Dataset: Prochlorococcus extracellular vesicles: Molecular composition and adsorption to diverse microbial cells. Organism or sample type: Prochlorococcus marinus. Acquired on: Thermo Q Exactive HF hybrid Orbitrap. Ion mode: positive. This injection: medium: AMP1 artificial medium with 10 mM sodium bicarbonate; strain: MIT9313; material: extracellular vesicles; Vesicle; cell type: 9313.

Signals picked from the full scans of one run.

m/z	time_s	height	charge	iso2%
312.040	785	7.7e5	1	-
250.988	807	2.8e6	1	-
265.003	807	1.0e6	-	-
292.014	808	5.5e5	-	-
116.082	820	1.2e6	1	-
140.011	826	6.4e5	-	-
302.980	837	1.1e6	1	-
373.911	838	1.1e6	-	-
357.934	839	9.9e6	1	13
415.885	839	1.1e6	-	-
100.087	842	1.6e6	1	-
300.975	847	5.8e5	-	-
316.907	854	5.7e5	-	-
414.884	860	8.3e6	-	-
300.983	860	8.2e6	-	-
416.882	860	1.1e6	-	-
430.862	860	5.9e5	-	-
301.985	866	1.2e6	-	-
259.957	868	6.0e5	-	-
316.961	869	1.1e6	-	-
436.866	869	7.3e5	-	-
379.916	896	7.9e5	1	-
246.031	905	7.3e5	1	-
203.007	916	8.1e6	-	-
244.033	916	5.0e6	-	-
205.004	916	1.2e6	-	-
477.880	916	8.4e5	-	-
245.034	920	6.8e5	-	-
221.017	922	8.2e5	-	-
204.007	928	9.3e5	-	-
111.092	941	8.9e5	1	-
260.011	944	1.0e6	-	-
420.930	944	7.6e5	-	-
534.830	962	6.6e5	-	-
86.072	972	4.6e6	-	-
218.984	976	1.1e6	-	-
367.094	981	7.4e5	1	-
119.082	998	5.8e5	-	-
110.072	1014	1.3e6	-	-
164.067	1033	2.8e7	-	-
192.062	1033	1.0e6	-	-
124.041	1035	1.2e6	-	-
166.064	1043	4.1e6	-	-
165.068	1044	2.9e6	-	-
139.018	1048	4.7e6	-	-
181.031	1051	1.0e6	-	-
244.264	1054	8.0e5	-	-
123.040	1056	9.1e6	-	-
125.038	1056	1.3e6	-	-
151.035	1056	1.1e6	-	-
109.076	1056	9.1e5	-	-
243.207	1056	5.9e5	-	-
87.092	1057	8.0e6	-	-
126.103	1057	3.4e6	-	-
111.092	1057	3.4e6	-	-
103.087	1057	2.4e6	-	-
112.087	1057	2.1e6	-	-
117.066	1057	2.1e6	-	-
130.098	1057	2.1e6	-	-
97.077	1057	1.9e6	1	-
101.071	1057	1.8e6	1	-
114.103	1057	1.6e6	-	-
140.082	1057	1.6e6	-	-
127.087	1057	1.4e6	-	-
113.071	1057	1.2e6	-	-
99.056	1057	1.1e6	-	-
124.087	1057	1.0e6	-	-
102.067	1057	9.8e5	-	-
142.098	1057	9.6e5	-	-
115.087	1057	9.1e5	-	-
116.082	1057	8.7e5	-	-
117.103	1057	7.3e5	-	-
126.066	1057	7.2e5	-	-
154.098	1057	7.1e5	-	-
131.082	1057	6.9e5	-	-
100.087	1057	6.7e5	-	-
89.072	1057	6.2e5	-	-
145.097	1057	6.1e5	-	-
128.082	1057	6.1e5	-	-
168.113	1057	6.1e5	-	-
125.071	1057	6.0e5	-	-
156.113	1057	5.8e5	-	-
129.102	1057	5.6e5	-	-
136.087	1057	5.5e5	-	-
169.108	1057	5.4e5	-	-
199.041	1063	8.8e5	-	-
197.008	1066	9.1e5	-	-
141.051	1067	1.8e6	-	-
260.997	1067	6.8e5	-	-
180.044	1102	3.3e6	1	-
103.087	1102	1.4e6	1	-
119.082	1102	9.2e5	-	-
182.077	1102	7.6e5	-	-
104.082	1114	6.0e5	-	-
119.082	1203	8.8e5	-	-
379.916	1260	6.2e5	-	-
414.884	1289	1.4e6	-	-
357.934	1292	1.7e6	1	-
436.866	1292	5.6e5	-	-
88.076	1304	6.3e5	1	-
214.090	1310	1.6e6	-	-
118.086	1312	6.4e6	-	-
98.072	1318	3.8e6	1	-
114.092	1318	9.6e5	1	-
122.071	1319	1.4e6	-	-
103.087	1342	1.8e6	-	-
85.077	1342	1.4e6	-	-
119.082	1342	1.3e6	-	-
242.999	1371	9.9e5	1	-
119.082	1373	1.3e6	-	-
262.907	1377	1.7e6	-	-
223.954	1377	1.2e6	1	14
163.033	1378	1.3e6	1	14
122.006	1378	1.2e6	1	14
222.920	1378	1.1e6	1	12
137.984	1378	6.2e5	-	-
284.888	1378	8.0e5	-	-
142.948	1379	7.3e6	-	-
183.975	1379	4.2e6	1	-
120.972	1379	1.8e6	1	14
161.999	1379	1.2e6	1	15
244.902	1379	9.1e5	1	15
328.884	1379	7.3e5	1	13
164.930	1380	1.4e7	-	-
144.927	1380	1.2e6	-	-
205.956	1380	1.0e6	-	-
306.871	1380	7.8e5	-	-
203.956	1380	6.4e5	-	-
160.965	1380	5.6e5	-	-
204.922	1381	5.6e6	-	-
186.944	1381	3.8e6	1	16
248.912	1381	1.1e6	-	-
332.894	1381	5.9e5	-	-
186.912	1382	5.8e6	-	-
226.936	1382	3.7e6	1	14
270.894	1382	1.2e6	-	-
202.921	1382	1.1e6	-	-
268.893	1382	7.9e5	-	-
245.949	1382	6.8e5	-	-
226.904	1383	9.3e6	-	-
292.908	1383	3.6e6	-	-
310.912	1383	1.4e6	-	-
416.877	1383	1.2e6	-	-
266.897	1384	6.2e6	-	-
358.880	1384	2.0e6	1	-
308.885	1384	6.0e5	-	-
310.886	1384	5.9e5	-	-
438.859	1386	1.4e6	-	-
562.860	1386	1.0e6	-	-
354.877	1386	8.0e5	-	-
628.805	1386	6.6e5	-	-
398.872	1387	1.5e6	1	13
332.901	1387	7.6e5	-	-
504.836	1387	6.5e5	-	-
372.893	1387	6.0e5	-	-
464.844	1388	1.9e6	-	-
482.823	1388	1.7e6	-	-
398.840	1388	1.5e6	-	-
500.859	1388	1.5e6	-	-
522.815	1388	1.3e6	-	-
522.841	1388	1.3e6	-	-
376.858	1388	1.0e6	-	-
752.807	1388	8.8e5	-	-
836.789	1388	6.6e5	-	-
584.841	1388	1.5e6	-	-
668.824	1388	1.3e6	-	-
690.806	1388	1.3e6	-	-
588.788	1388	1.0e6	-	-
606.823	1388	9.7e5	-	-
570.809	1388	7.9e5	-	-
716.734	1388	7.1e5	-	-
774.788	1388	6.6e5	-	-
332.868	1389	2.4e6	-	-
460.841	1389	1.6e6	-	-
544.824	1389	1.2e6	-	-
650.788	1389	7.4e5	-	-
858.770	1389	5.9e5	-	-
416.851	1390	7.0e5	-	-
672.769	1393	6.8e5	-	-
694.753	1396	8.0e5	-	-
111.092	1396	6.6e5	-	-
130.958	1399	3.0e6	-	-
676.773	1399	5.8e5	-	-
185.115	1400	8.1e5	-	-
315.906	1402	5.6e5	-	-
83.061	1403	2.0e6	-	-
660.782	1403	6.7e5	-	-
275.913	1405	2.9e6	-	-
248.931	1405	1.6e6	-	-
342.898	1405	1.5e6	-	-
487.868	1405	1.3e6	-	-
448.864	1405	1.0e6	-	-
404.886	1405	7.8e5	-	-
106.972	1406	2.7e6	-	-
633.851	1406	1.8e6	-	-
815.748	1406	1.6e6	-	-
571.850	1406	1.2e6	-	-
844.723	1406	1.2e6	-	-
817.720	1406	8.1e5	-	-
103.087	1406	8.1e5	-	-
593.832	1406	7.4e5	-	-
466.887	1406	7.3e5	-	-
119.082	1406	6.3e5	-	-
448.849	1406	6.3e5	-	-
302.905	1407	2.3e6	-	-
297.921	1407	1.4e6	-	-
655.833	1407	1.3e6	1	-
514.834	1407	1.0e6	-	-
612.870	1409	9.1e5	-	-
398.885	1410	2.5e6	-	-
408.869	1410	1.5e6	-	-
421.870	1410	7.1e5	-	-
488.869	1410	6.8e5	-	-
802.781	1411	1.3e6	-	-
709.784	1412	1.0e6	-	-
689.775	1412	8.4e5	-	-
593.806	1412	7.7e5	-	-
446.846	1413	3.1e7	-	-
314.902	1413	1.9e7	-	-
658.775	1413	1.4e7	-	-
614.811	1413	8.2e6	-	-
698.794	1413	7.5e6	-	-
720.775	1413	6.3e6	-	-
804.759	1413	5.1e6	-	-
833.784	1413	1.9e6	-	-
605.792	1413	1.6e6	-	-
870.703	1413	1.5e6	-	-
487.843	1413	1.4e6	-	-
749.802	1413	1.4e6	-	-
875.775	1413	1.4e6	-	-
403.886	1413	1.4e6	-	-
707.811	1413	1.3e6	-	-
793.766	1413	1.1e6	-	-
729.793	1413	1.0e6	-	-
888.706	1413	9.2e5	-	-
859.711	1413	9.0e5	-	-
759.322	1413	7.9e5	-	-
554.825	1413	7.6e5	-	-
386.887	1413	5.8e5	-	-
274.910	1413	1.2e8	-	-
486.864	1413	1.9e7	-	-
654.829	1413	1.3e7	-	-
420.867	1413	1.3e7	-	-
676.811	1413	9.8e6	-	-
782.775	1413	5.0e6	-	-
742.757	1413	4.3e6	-	-
895.785	1413	2.2e6	-	-
236.922	1413	1.7e6	-	-
553.814	1413	1.5e6	-	-
696.821	1413	1.2e6	-	-
663.847	1413	1.2e6	-	-
342.886	1413	1.1e6	-	-
425.868	1413	1.1e6	-	-
751.775	1413	1.1e6	-	-
320.904	1413	1.1e6	-	-
594.804	1413	9.5e5	-	-
739.815	1413	9.4e5	1	-
812.804	1413	6.0e5	-	-
382.903	1414	9.1e5	-	-
762.766	1414	9.0e5	-	-
888.743	1414	5.7e5	-	-
464.883	1415	2.0e7	1	-
694.848	1415	1.6e7	-	-
358.918	1415	1.4e7	-	-
611.869	1415	1.8e6	-	-
718.802	1415	1.2e6	-	-
824.763	1415	1.1e6	-	-
835.757	1415	1.1e6	-	-
753.748	1415	1.0e6	-	-
854.295	1415	9.7e5	-	-
874.304	1415	7.2e5	-	-
83.061	1416	2.0e6	-	-
85.077	1416	1.8e6	-	-
381.878	1416	1.5e6	-	-
795.739	1416	1.1e6	-	-
103.087	1416	9.6e5	-	-
298.922	1416	7.7e5	-	-
531.832	1416	7.2e5	-	-
147.998	1417	2.6e6	-	-
822.742	1418	9.5e5	-	-
877.748	1418	7.4e5	-	-
842.803	1419	5.0e6	-	-
811.803	1419	3.5e6	-	-
727.820	1419	2.8e6	1	-
747.830	1419	2.6e6	1	-
711.757	1419	2.5e6	-	-
549.869	1419	1.8e6	1	-
685.829	1419	1.7e6	-	-
625.787	1419	1.4e6	-	-
667.793	1419	1.3e6	-	-
855.766	1419	1.2e6	1	-
643.838	1419	1.1e6	-	-
843.304	1419	1.1e6	-	-
677.815	1419	9.2e5	-	-
541.819	1419	8.4e5	-	-
857.739	1419	8.2e5	-	-
637.797	1419	8.0e5	-	-
665.820	1419	7.4e5	-	-
823.295	1419	6.7e5	2	-
699.799	1419	6.3e5	1	-
645.810	1419	6.3e5	-	-
897.757	1419	6.2e5	-	-
486.839	1420	2.5e7	-	-
552.810	1420	2.2e7	-	-
424.864	1420	2.0e7	-	-
716.830	1420	1.9e7	-	-
570.847	1420	1.5e7	-	-
592.803	1420	1.2e7	-	-
442.901	1420	1.0e7	-	-
592.829	1420	9.3e6	-	-
358.892	1420	8.2e6	-	-
764.739	1420	7.4e6	1	7
822.793	1420	7.3e6	1	-
826.739	1420	4.7e6	-	-
760.793	1420	4.1e6	-	-
853.794	1420	3.5e6	-	-
527.887	1420	2.7e6	-	-
864.783	1420	2.1e6	-	-
837.729	1420	1.8e6	1	-
381.904	1420	1.7e6	-	-
848.721	1420	1.6e6	-	-
866.757	1420	1.5e6	-	-
813.775	1420	1.3e6	-	-
886.761	1420	1.1e6	-	-
700.766	1420	1.1e6	-	-
659.778	1420	1.0e6	-	-
845.757	1420	1.0e6	-	-
784.743	1420	1.0e6	-	-
740.783	1420	9.5e5	-	-
731.755	1420	8.4e5	-	-
868.730	1420	7.8e5	-	-
865.286	1420	6.7e5	-	-
253.932	1420	6.2e5	-	-
896.286	1420	6.1e5	-	-
698.766	1421	5.4e6	-	-
572.851	1421	7.1e5	-	-
104.009	1422	1.5e6	-	-
843.805	1422	8.9e5	-	-
770.313	1422	7.5e5	-	-
879.721	1422	5.5e5	-	-
106.972	1422	3.4e6	-	-
83.061	1422	2.0e6	-	-
884.794	1423	9.8e6	1	-
209.972	1423	5.3e6	-	-
779.833	1423	1.4e6	1	-
801.313	1423	1.2e6	2	-
634.852	1423	1.2e6	-	-
846.748	1423	1.0e6	-	-
359.922	1423	8.7e5	-	-
802.820	1423	6.5e5	-	-
832.313	1423	6.5e5	-	-
854.796	1423	6.3e5	-	-
781.304	1423	5.8e5	-	-
612.838	1423	5.6e5	-	-
235.921	1424	3.1e6	-	-
678.772	1424	1.6e6	-	-
488.843	1424	8.4e5	-	-
168.946	1425	8.1e7	-	-
318.900	1425	4.4e7	1	-
252.928	1425	2.2e7	-	-
354.895	1425	9.6e6	-	-
738.812	1425	9.0e6	-	-
212.936	1425	8.2e6	-	-
771.784	1425	1.2e6	-	-
170.950	1425	8.1e5	-	-
721.778	1425	6.9e5	-	-
621.856	1425	6.5e5	-	-
728.322	1425	6.3e5	-	-
296.918	1426	3.6e7	-	-
526.883	1426	3.4e7	-	-
380.900	1426	3.1e7	-	-
548.865	1426	2.2e7	-	-
632.847	1426	1.9e7	-	-
610.865	1426	1.8e7	-	-
800.812	1426	1.5e7	-	-
778.830	1426	9.9e6	-	-
831.812	1426	2.7e6	-	-
695.851	1426	1.9e6	1	-
674.838	1426	1.7e6	-	-
447.849	1426	1.7e6	-	-
528.888	1426	1.6e6	-	-
889.748	1426	1.4e6	-	-
885.296	1426	9.3e5	-	-
443.904	1426	7.7e5	-	-
656.802	1426	7.1e5	-	-
790.322	1426	7.0e5	-	-
773.757	1426	6.9e5	-	-
862.812	1427	4.9e6	1	-
789.821	1427	2.6e6	-	-
705.839	1427	1.8e6	-	-
253.962	1427	9.5e5	-	-
890.709	1427	6.7e5	-	-
601.847	1427	5.4e5	-	-
758.821	1428	3.3e6	-	-
844.775	1428	2.8e6	-	-
873.803	1428	2.4e6	1	-
717.833	1428	2.0e6	1	-
780.801	1428	2.0e6	-	-
526.833	1429	3.6e6	-	-
615.815	1430	6.9e5	-	-
